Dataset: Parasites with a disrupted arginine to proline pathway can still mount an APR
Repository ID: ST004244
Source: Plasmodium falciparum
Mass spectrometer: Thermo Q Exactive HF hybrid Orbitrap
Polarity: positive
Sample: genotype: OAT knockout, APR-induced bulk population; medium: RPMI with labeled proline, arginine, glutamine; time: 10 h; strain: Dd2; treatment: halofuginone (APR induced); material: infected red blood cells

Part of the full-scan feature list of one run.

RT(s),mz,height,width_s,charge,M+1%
159,118.065,4.6e5,5,-,-
160,186.222,3.0e6,5,-,-
160,102.128,2.2e6,3,-,-
160,74.096,1.0e6,2,-,-
161,250.987,2.9e6,1,-,-
162,153.077,6.1e5,26,-,-
162,170.117,4.7e5,2,-,-
162,196.170,2.8e6,1,-,-
162,74.096,1.0e6,9,-,-
162,250.987,3.1e6,3,-,-
162,361.139,5.5e5,16,-,-
163,201.232,5.9e5,18,-,-
164,158.027,9.4e5,4,-,-
164,170.117,7.0e5,3,-,-
164,697.210,4.6e5,12,-,-
165,172.133,6.7e5,3,-,-
166,100.076,3.0e6,2,-,-
167,186.222,3.3e6,6,-,-
167,251.185,7.3e5,14,-,-
167,196.170,3.0e6,5,1,1
167,250.987,2.7e6,2,-,-
167,195.088,2.0e6,2,-,-
167,170.117,6.8e5,4,1,9
167,172.133,5.5e5,2,-,-
167,199.189,5.9e5,17,-,-
168,669.179,2.7e6,13,1,39
168,195.088,1.8e6,2,-,-
168,652.152,6.1e5,13,1,36
168,651.144,3.7e5,12,-,-
168,100.076,3.1e6,4,-,-
168,179.128,3.9e5,4,-,-
168,118.065,4.2e5,6,-,-
169,170.118,5.1e5,1,-,-
169,171.149,4.9e5,1,-,-
169,141.000,3.5e5,7,-,-
169,158.027,1.0e6,6,-,-
170,250.987,2.8e6,3,-,-
170,195.088,1.8e6,3,-,-
170,171.149,5.3e5,3,-,-
171,250.987,2.9e6,1,-,-
171,186.222,3.5e6,3,-,-
171,250.987,3.0e6,2,-,-
172,118.065,4.3e5,4,-,-
172,74.096,8.7e5,8,-,-
172,196.170,2.9e6,8,-,-
172,179.128,4.6e5,7,-,-
173,195.088,1.8e6,3,-,-
173,193.143,8.3e5,14,-,-
173,172.133,3.8e5,12,-,-
173,100.076,2.8e6,2,-,-
173,158.027,8.4e5,2,-,-
175,195.088,1.8e6,1,-,-
175,265.003,1.2e6,7,-,-
175,340.046,4.8e5,43,-,-
175,309.226,4.5e5,15,1,18
176,197.173,3.8e5,3,-,-
176,100.076,2.9e6,1,-,-
176,118.065,4.0e5,3,-,-
177,267.097,1.0e6,4,-,-
177,195.088,1.7e6,2,-,-
177,158.027,8.1e5,4,-,-
178,100.076,3.0e6,3,-,-
178,196.170,3.0e6,20,1,13
178,100.076,3.0e6,1,-,-
178,195.088,1.9e6,2,-,-
178,267.097,1.2e6,2,-,-
179,158.027,9.2e5,4,-,-
179,141.000,3.9e5,9,-,-
179,118.065,4.2e5,4,-,-
179,74.060,3.9e5,2,-,-
180,195.088,1.8e6,1,-,-
180,100.076,2.7e6,1,-,-
181,100.075,2.9e6,2,-,-
181,120.045,5.3e5,8,-,-
182,74.096,7.9e5,4,-,-
183,195.088,2.0e6,2,-,-
183,267.097,1.7e6,4,-,-
183,265.003,1.2e6,2,-,-
183,74.060,5.7e5,3,1,4
183,100.076,3.0e6,3,-,-
184,195.088,1.9e6,2,-,-
184,153.077,6.2e5,2,-,-
185,158.027,9.1e5,1,-,-
185,141.000,3.8e5,7,-,-
185,267.097,1.8e6,2,-,-
185,74.060,4.5e5,2,-,-
185,250.987,3.3e6,4,-,-
185,100.076,2.7e6,1,-,-
186,195.088,2.0e6,4,-,-
186,265.003,1.1e6,2,-,-
186,153.077,6.5e5,1,-,-
186,118.065,4.4e5,7,-,-
186,446.053,3.7e5,43,-,-
186,711.068,3.5e5,43,-,-
186,267.097,1.9e6,2,-,-
186,158.027,8.1e5,3,-,-
186,120.045,8.1e5,5,-,-
186,338.049,6.5e5,43,-,-
186,165.112,5.3e5,15,-,-
186,713.065,4.0e5,43,-,-
186,201.232,3.9e5,38,-,-
186,444.056,3.7e5,43,-,-
186,113.035,4.3e5,3,-,-
187,74.060,3.9e5,4,-,-
187,250.987,3.1e6,4,-,-
187,120.045,7.2e5,1,-,-
187,153.077,6.3e5,6,-,-
188,267.097,2.0e6,3,1,13
188,192.051,1.3e6,5,1,7
188,265.003,1.1e6,3,-,-
188,120.045,7.9e5,3,-,-
188,113.035,5.7e5,4,1,5
188,197.173,3.9e5,25,-,-
189,347.123,5.0e5,8,-,-
189,74.096,6.6e5,7,-,-
189,118.065,4.0e5,3,-,-
189,74.096,6.2e5,1,-,-
190,199.188,5.7e5,33,-,-
190,118.065,4.1e5,1,-,-
191,195.088,1.7e6,1,-,-
192,158.027,8.2e5,1,-,-
193,158.027,6.8e5,1,-,-
194,74.352,8.8e5,3,-,-
195,158.027,9.5e5,2,-,-
195,118.065,4.2e5,3,-,-
196,102.128,1.0e6,4,-,-
196,153.077,4.5e5,3,-,-
196,196.169,2.7e6,8,-,-
196,74.463,4.3e5,4,-,-
197,697.210,1.5e6,21,1,42
198,158.027,7.6e5,1,-,-
198,118.065,4.1e5,1,-,-
198,667.184,2.7e6,19,-,-
198,668.146,4.8e5,21,-,-
198,74.463,4.5e5,4,-,-
201,118.065,4.3e5,3,-,-
201,100.075,2.6e6,1,-,-
201,74.096,3.9e5,3,-,-
202,195.088,1.2e6,2,-,-
202,74.352,1.2e6,9,-,-
202,614.180,3.0e6,19,1,38
202,653.141,1.1e6,18,-,-
202,668.187,1.0e6,20,-,-
202,650.156,5.5e5,19,-,-
202,154.042,4.1e5,12,-,-
202,74.574,3.7e5,19,-,-
203,74.352,1.2e6,9,-,-
203,673.182,1.1e6,19,-,-
203,74.463,4.6e5,1,-,-
203,118.065,3.8e5,2,-,-
203,216.085,6.0e5,8,-,-
203,619.185,5.4e5,20,-,-
203,141.000,3.9e5,16,-,-
204,158.027,9.0e5,4,-,-
204,125.090,1.4e6,1,-,-
205,125.090,1.5e6,5,-,-
205,632.170,5.0e5,23,-,-
205,158.027,1.0e6,3,-,-
205,195.088,1.3e6,3,-,-
206,196.170,2.5e6,1,-,-
207,74.352,1.1e6,8,-,-
207,655.152,9.7e5,19,-,-
207,666.132,6.8e5,14,-,-
207,74.096,4.5e5,4,-,-
207,74.463,4.3e5,8,-,-
207,118.065,3.9e5,2,-,-
207,196.170,2.6e6,2,-,-
207,195.088,1.4e6,2,-,-
207,74.352,7.2e5,7,-,-
207,667.140,6.6e5,21,-,-
207,153.077,5.0e5,10,-,-
207,657.202,5.0e5,16,1,47
207,674.133,6.2e5,27,-,-
208,158.027,9.5e5,1,-,-
208,125.090,1.4e6,2,1,3
209,118.065,4.2e5,2,-,-
209,153.077,4.5e5,3,-,-
209,74.463,3.4e5,3,-,-
209,216.085,5.8e5,7,-,-
210,196.170,2.5e6,2,-,-
210,100.076,2.5e6,2,-,-
210,125.091,1.1e6,1,-,-
211,114.091,2.5e6,1,-,-
211,118.065,4.1e5,3,-,-
211,74.096,6.2e5,6,-,-
211,153.077,4.8e5,1,-,-
211,100.076,2.8e6,3,-,-
211,195.088,1.5e6,4,-,-
211,102.128,9.7e5,4,-,-
211,196.170,2.8e6,2,-,-
211,199.189,5.0e5,7,-,-
213,195.088,1.4e6,2,-,-
213,153.077,4.8e5,2,-,-
213,125.090,7.0e5,2,1,4
213,187.225,6.8e5,2,-,-
214,158.027,9.0e5,2,-,-
214,74.096,4.1e5,1,-,-
214,100.076,2.8e6,2,-,-
214,196.170,2.7e6,2,-,-
215,153.077,5.0e5,2,-,-
216,74.096,5.0e5,3,-,-
216,100.076,2.8e6,1,-,-
216,250.987,1.0e6,6,-,-
216,196.170,2.8e6,6,-,-
216,650.137,5.1e5,12,-,-
216,153.077,5.1e5,3,-,-
216,703.139,5.1e5,16,-,-
217,115.095,2.9e6,2,-,-
218,74.096,5.3e5,2,-,-
218,158.027,9.9e5,4,-,-
219,100.076,2.6e6,2,-,-
220,125.090,7.9e5,3,1,3
220,195.088,1.7e6,8,-,-
220,250.987,1.4e6,3,-,-
220,74.096,5.6e5,4,-,-
221,125.090,9.8e5,2,-,-
222,102.128,9.5e5,2,-,-
222,187.225,8.3e5,2,-,-
222,153.077,5.0e5,7,-,-
223,250.987,1.6e6,2,-,-
223,195.088,1.5e6,2,-,-
223,118.065,4.2e5,4,-,-
224,102.128,8.8e5,2,-,-
224,100.076,2.7e6,5,-,-
224,196.170,2.6e6,5,-,-
224,216.085,6.0e5,29,-,-
224,141.000,3.8e5,4,1,8
224,199.189,5.1e5,6,1,8
224,118.065,4.7e5,5,-,-
225,74.096,5.9e5,5,-,-
225,102.128,8.4e5,2,-,-
225,100.076,2.6e6,3,-,-
226,158.027,9.6e5,7,-,-
227,196.170,2.5e6,2,-,-
227,102.128,8.4e5,11,-,-
227,195.088,1.5e6,6,-,-
227,158.027,6.7e5,2,-,-
227,199.189,5.2e5,4,-,-
228,250.987,1.8e6,5,-,-
228,673.695,8.0e5,23,2,82
228,647.194,3.6e5,23,-,-
228,196.170,2.6e6,1,-,-
229,100.076,2.7e6,2,-,-
229,100.076,2.7e6,2,-,-
230,250.987,1.5e6,3,-,-
230,141.000,3.5e5,8,-,-
230,196.170,2.4e6,1,1,1
230,195.088,1.3e6,1,-,-
231,158.027,8.7e5,6,-,-
231,153.077,5.2e5,34,-,-
232,100.076,2.9e6,2,-,-
232,187.225,1.1e6,3,-,-
232,123.056,1.7e6,2,-,-
233,195.088,1.5e6,3,-,-
233,100.076,2.6e6,1,-,-
233,196.170,2.6e6,2,-,-
233,721.150,5.3e5,6,-,-
233,723.147,3.5e5,6,1,37
234,118.065,4.2e5,6,-,-
234,123.056,2.5e6,2,-,-
234,668.147,8.6e5,7,1,40
234,196.170,2.6e6,2,-,-
235,100.076,2.9e6,2,-,-
235,199.189,5.0e5,4,-,-
236,123.056,3.0e6,3,1,7
236,195.088,1.5e6,7,-,-
236,196.170,2.7e6,5,1,14
236,632.170,6.9e5,7,1,42
237,685.173,5.8e5,6,1,33
237,151.096,1.1e6,2,-,-
237,100.076,2.4e6,1,-,-
237,158.027,9.3e5,4,-,-
238,100.076,2.7e6,2,-,-
238,123.056,2.4e6,6,-,-
239,199.189,4.5e5,2,-,-
240,100.076,2.5e6,2,-,-
240,151.096,1.9e6,3,-,-
240,250.987,1.7e6,4,-,-
240,666.132,1.0e6,8,1,40
241,719.135,5.4e5,9,1,43
241,692.228,4.2e5,4,-,-
242,158.027,9.4e5,3,-,-
242,100.076,2.4e6,1,-,-
243,196.170,2.6e6,8,-,-
243,151.096,2.3e6,4,-,-
243,250.987,1.7e6,2,1,3
243,195.088,1.4e6,13,-,-
243,118.065,4.4e5,7,-,-
244,102.128,6.3e5,10,-,-
244,74.096,4.6e5,6,-,-
244,187.225,1.4e6,1,-,-
244,194.067,3.5e5,5,-,-
245,199.189,4.6e5,7,-,-
245,100.076,2.7e6,2,-,-
246,141.000,4.1e5,9,-,-
246,151.096,2.4e6,4,1,7
246,187.225,1.8e6,4,-,-
246,250.987,1.7e6,9,-,-
246,279.093,1.2e6,14,1,19
246,265.003,7.2e5,29,-,-
246,118.065,4.1e5,1,-,-
247,100.076,2.6e6,2,-,-
247,194.067,3.9e5,3,1,10
247,130.159,3.7e5,12,-,-
248,114.091,1.1e6,11,-,-
248,158.027,8.9e5,2,-,-
248,74.096,3.8e5,3,-,-
248,279.093,1.1e6,3,-,-
248,265.003,6.7e5,23,-,-
249,158.027,1.1e6,1,-,-
249,141.000,4.1e5,5,-,-
250,179.040,4.2e5,7,-,-
250,100.076,2.6e6,3,-,-
251,158.027,8.3e5,2,-,-
251,130.159,4.0e5,3,-,-
251,100.076,2.5e6,2,-,-
252,158.027,9.7e5,2,-,-
253,74.096,3.5e5,4,-,-
253,139.050,1.3e6,3,-,-
253,121.040,8.0e5,4,-,-
254,100.076,2.5e6,3,-,-
254,130.159,4.7e5,3,-,-
254,139.050,1.4e6,2,1,7
254,250.987,1.3e6,4,-,-
254,158.027,9.1e5,1,-,-
255,187.225,2.8e6,3,-,-
255,121.040,8.8e5,2,1,7
255,196.170,2.4e6,6,-,-
255,130.159,6.5e5,2,-,-
255,199.189,4.5e5,6,-,-
256,618.155,1.2e6,6,1,38
256,139.050,1.5e6,4,-,-
256,195.088,9.3e5,31,-,-
256,671.159,6.9e5,7,-,-
256,74.096,4.8e5,12,-,-
256,121.040,9.2e5,2,-,-
256,199.189,4.5e5,3,-,-
257,118.065,4.8e5,2,-,-
257,654.132,9.5e5,6,1,35
257,100.076,2.5e6,3,-,-
257,118.065,5.1e5,7,-,-
257,141.000,4.5e5,6,-,-
258,250.987,1.3e6,2,-,-
258,195.123,1.0e6,1,-,-
258,717.163,8.1e5,5,1,38
258,664.160,1.2e6,5,1,42
258,130.159,6.8e5,3,-,-
258,700.137,4.8e5,5,1,42
259,195.123,1.8e6,1,-,-
259,125.090,1.3e6,11,-,-
259,177.043,5.4e5,20,-,-
260,250.987,1.3e6,9,-,-
261,187.225,3.4e6,6,-,-
261,100.076,2.4e6,2,-,-
261,195.123,2.1e6,2,-,-
261,199.188,4.3e5,6,1,7
261,158.027,1.2e6,2,-,-
263,195.123,2.8e6,3,-,-
263,650.181,2.1e6,3,1,37
263,703.184,9.3e5,4,1,40
264,158.027,1.2e6,3,-,-
264,179.040,5.7e5,18,-,-
265,196.170,2.3e6,4,-,-
265,130.159,1.3e6,6,-,-
265,100.076,2.6e6,3,-,-
265,141.000,4.6e5,4,-,-
265,158.027,1.2e6,1,-,-
266,195.123,2.8e6,2,1,10
266,298.096,1.5e6,7,1,12
266,314.091,9.4e5,8,1,13
267,158.027,1.5e6,2,-,-
268,195.123,2.4e6,1,-,-
269,100.076,2.6e6,3,-,-
269,130.159,1.9e6,3,-,-
270,118.065,7.4e5,11,-,-
270,74.096,3.7e5,5,-,-
270,158.027,1.6e6,4,-,-
271,114.091,3.6e5,6,-,-
271,141.000,6.1e5,4,-,-
272,158.027,1.7e6,2,-,-
272,216.085,9.5e5,20,-,-
272,198.185,3.5e6,33,-,-
272,250.987,1.3e6,5,-,-
273,265.003,7.0e5,19,-,-
273,102.128,5.5e5,2,-,-
273,186.217,3.5e5,3,-,-
273,199.188,4.6e5,9,-,-
274,118.065,7.5e5,2,-,-
274,141.000,7.0e5,4,-,-
275,130.159,2.5e6,2,-,-
276,186.217,3.7e5,5,-,-
276,202.216,8.2e5,14,-,-
276,118.065,8.1e5,1,-,-
277,118.065,7.8e5,3,-,-
277,125.090,8.4e5,2,-,-
277,196.170,2.5e6,16,-,-
277,100.076,2.4e6,2,-,-
277,125.091,7.9e5,1,1,4
278,130.159,2.9e6,3,-,-
278,118.065,8.9e5,5,-,-
